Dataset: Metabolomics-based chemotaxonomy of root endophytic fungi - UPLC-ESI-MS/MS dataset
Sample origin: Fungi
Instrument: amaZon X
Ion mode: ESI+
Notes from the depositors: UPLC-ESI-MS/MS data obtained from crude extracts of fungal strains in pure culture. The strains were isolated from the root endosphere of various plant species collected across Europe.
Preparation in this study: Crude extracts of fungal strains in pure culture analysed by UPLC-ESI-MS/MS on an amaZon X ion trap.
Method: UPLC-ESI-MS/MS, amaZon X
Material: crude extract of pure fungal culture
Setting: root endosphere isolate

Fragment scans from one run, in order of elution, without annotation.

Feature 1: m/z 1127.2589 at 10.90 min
mz[1108.7690] = 100
mz[1109.6677] = 60
mz[843.4461] = 24
mz[1110.6697] = 18
mz[714.3670] = 9
mz[1090.6816] = 8
mz[844.4409] = 7
mz[1091.7449] = 6
mz[909.5515] = 4
mz[825.4795] = 4

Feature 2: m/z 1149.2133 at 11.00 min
mz[1035.6610] = 100
mz[1036.5979] = 56
mz[1130.7266] = 38
mz[736.4053] = 23
mz[1017.6149] = 21
mz[1131.7173] = 21
mz[1037.6228] = 15
mz[1018.5784] = 11
mz[1020.5568] = 11
mz[1104.6619] = 9

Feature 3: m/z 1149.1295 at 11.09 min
mz[1035.6279] = 100
mz[1036.5659] = 51
mz[1130.7068] = 36
mz[736.3763] = 25
mz[1131.7249] = 23
mz[1017.6050] = 19
mz[1037.5955] = 16
mz[1020.5464] = 10
mz[1018.5851] = 10
mz[679.3822] = 9

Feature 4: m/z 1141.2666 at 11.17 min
mz[1122.7728] = 100
mz[1123.6967] = 72
mz[857.4630] = 23
mz[1124.6820] = 20
mz[728.4274] = 11
mz[1104.7329] = 8
mz[1105.6929] = 8
mz[858.4330] = 7
mz[839.4321] = 6
mz[822.3743] = 4

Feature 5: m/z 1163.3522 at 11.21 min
mz[1049.6602] = 100
mz[1050.5906] = 53
mz[1144.7391] = 43
mz[750.4135] = 29
mz[1145.7188] = 23
mz[1051.6614] = 20
mz[1031.6152] = 13
mz[1034.5701] = 10
mz[693.3771] = 8
mz[1032.5830] = 7

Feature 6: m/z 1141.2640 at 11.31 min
mz[1122.7715] = 100
mz[1123.6897] = 56
mz[857.4678] = 21
mz[1124.6345] = 14
mz[1104.7173] = 8
mz[858.4813] = 7
mz[728.4268] = 6
mz[1105.7056] = 6
mz[843.4353] = 4
mz[839.5236] = 3

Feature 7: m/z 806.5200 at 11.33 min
mz[645.2224] = 100
mz[383.9925] = 65
mz[646.2396] = 34
mz[545.1022] = 28
mz[384.9418] = 15
mz[478.1748] = 15
mz[546.1177] = 14
mz[647.1570] = 8
mz[479.2700] = 7
mz[786.5349] = 7

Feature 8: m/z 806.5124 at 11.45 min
mz[645.2169] = 100
mz[383.9864] = 62
mz[646.2596] = 39
mz[545.0906] = 37
mz[787.4319] = 21
mz[384.9917] = 15
mz[804.4063] = 11
mz[724.2404] = 8
mz[789.5557] = 8
mz[546.0295] = 7

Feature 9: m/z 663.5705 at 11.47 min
mz[592.2798] = 100
mz[491.1530] = 43
mz[543.1821] = 39
mz[335.0742] = 28
mz[384.9236] = 22
mz[590.2705] = 21
mz[368.9402] = 20
mz[505.1190] = 20
mz[543.3239] = 20
mz[318.9498] = 19

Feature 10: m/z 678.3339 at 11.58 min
mz[597.1519] = 100
mz[598.1467] = 39
mz[461.0054] = 27
mz[676.4163] = 18
mz[396.1583] = 11
mz[599.1444] = 8
mz[596.2924] = 8
mz[597.7879] = 7
mz[397.1059] = 6
mz[463.0562] = 6

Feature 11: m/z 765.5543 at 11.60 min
mz[746.4895] = 100
mz[749.4498] = 89
mz[683.5004] = 65
mz[683.0091] = 50
mz[682.3978] = 50
mz[485.2407] = 46
mz[748.3643] = 43
mz[705.0847] = 39
mz[484.0950] = 38
mz[681.7476] = 38

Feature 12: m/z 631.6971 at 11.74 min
mz[353.0512] = 100
mz[335.0436] = 84
mz[613.3805] = 61
mz[319.0727] = 43
mz[354.0646] = 17
mz[336.0096] = 16
mz[317.0602] = 15
mz[614.3032] = 15
mz[320.0752] = 8
mz[611.3524] = 8
